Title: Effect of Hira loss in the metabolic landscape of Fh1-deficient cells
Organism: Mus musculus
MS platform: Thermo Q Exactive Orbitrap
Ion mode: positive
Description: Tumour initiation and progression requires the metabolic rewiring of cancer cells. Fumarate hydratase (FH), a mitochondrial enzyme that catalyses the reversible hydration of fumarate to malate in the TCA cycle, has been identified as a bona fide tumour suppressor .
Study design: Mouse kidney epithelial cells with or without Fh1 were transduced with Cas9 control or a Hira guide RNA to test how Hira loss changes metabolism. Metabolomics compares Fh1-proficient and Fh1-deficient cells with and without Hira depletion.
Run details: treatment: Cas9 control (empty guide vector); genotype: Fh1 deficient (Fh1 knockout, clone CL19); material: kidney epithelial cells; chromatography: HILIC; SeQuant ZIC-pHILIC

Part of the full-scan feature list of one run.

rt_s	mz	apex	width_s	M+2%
612	250.051	3.2e6	15	12
612	213.094	2.8e6	74	-
613	106.050	3.8e7	10	-
615	83.060	6.7e6	24	-
615	76.039	6.4e6	8	-
616	104.070	9.6e6	8	-
616	270.148	3.0e6	35	-
619	559.157	6.2e6	9	-
620	104.070	1.1e7	10	-
622	348.070	4.1e6	17	-
623	519.178	2.4e7	27	8
623	216.063	1.6e7	9	1
623	427.150	4.4e6	9	-
624	308.090	1.7e8	23	4
626	664.115	1.1e7	21	7
627	332.561	7.6e6	18	-
629	148.060	1.6e8	10	1
629	149.064	8.7e6	10	-
629	102.055	3.6e6	12	-
630	359.147	4.6e6	12	-
630	84.044	4.0e6	12	-
630	123.055	2.9e6	34	-
631	104.070	1.1e7	7	-
631	330.072	3.5e6	32	-
636	176.103	1.3e7	9	-
636	159.076	7.0e6	9	-
636	124.087	4.9e6	71	-
636	212.105	3.8e6	154	-
637	83.060	5.6e6	13	-
638	95.060	5.0e6	15	-
641	104.070	1.2e7	9	-
642	400.244	2.4e6	409	-
646	104.070	1.1e7	5	-
648	112.087	7.3e6	29	-
650	184.062	4.2e6	21	-
655	184.064	7.4e6	9	-
657	428.178	3.1e6	12	-
658	184.073	1.5e9	28	1
658	367.139	6.6e7	24	-
658	427.105	6.7e6	21	-
658	245.113	5.7e6	12	-
658	185.071	4.8e6	29	-
658	473.138	2.4e6	24	-
659	262.050	3.5e7	47	4
659	206.055	5.9e6	37	-
659	125.000	3.3e6	27	-
660	184.082	1.1e7	27	-
660	578.226	4.0e6	19	-
660	184.087	2.4e6	27	-
664	79.021	3.8e6	46	-
665	184.080	7.1e6	21	-
667	104.107	1.3e8	6	-
667	395.160	4.2e7	32	4
670	417.142	2.6e6	22	-
671	83.060	6.0e6	30	-
673	156.077	3.5e6	23	-
673	231.097	3.3e6	9	-
677	146.165	5.3e6	12	-
677	258.110	3.8e6	5	-
678	104.071	8.0e6	25	-
680	399.144	1.1e7	18	-
680	95.060	6.4e6	44	-
681	234.077	1.7e7	21	5
681	445.164	3.2e6	23	-
683	112.087	6.7e6	7	-
686	265.111	1.8e7	16	5
686	122.071	2.3e6	10	-
687	101.071	1.2e7	6	-
687	104.070	8.2e6	9	-
687	130.050	3.5e6	36	-
690	104.107	2.5e6	8	-
692	608.088	5.0e6	9	9
692	204.087	2.4e6	9	-
693	212.043	2.4e7	8	-
693	423.130	2.8e6	8	-
694	101.071	1.7e7	32	-
694	112.087	9.2e6	14	-
694	83.060	8.6e6	15	-
694	88.076	3.1e6	15	-
699	399.144	5.8e6	14	-
701	112.087	6.7e6	5	-
702	335.073	5.5e6	8	-
706	104.071	1.1e7	26	-
706	112.087	8.0e6	5	-
706	83.060	5.5e6	5	-
706	95.060	4.5e6	20	-
706	79.021	2.5e6	12	-
709	124.087	3.7e6	14	-
710	639.123	3.0e6	7	7
714	428.036	5.3e6	17	-
714	79.021	2.9e6	8	-
718	338.076	2.3e6	9	-
725	124.087	5.3e6	9	-
725	88.076	3.2e6	15	-
726	101.071	1.8e7	34	-
726	104.070	9.1e6	14	-
726	112.087	7.8e6	38	-
726	83.060	7.2e6	25	-
726	147.076	4.6e6	46	-
726	144.982	4.4e6	67	-
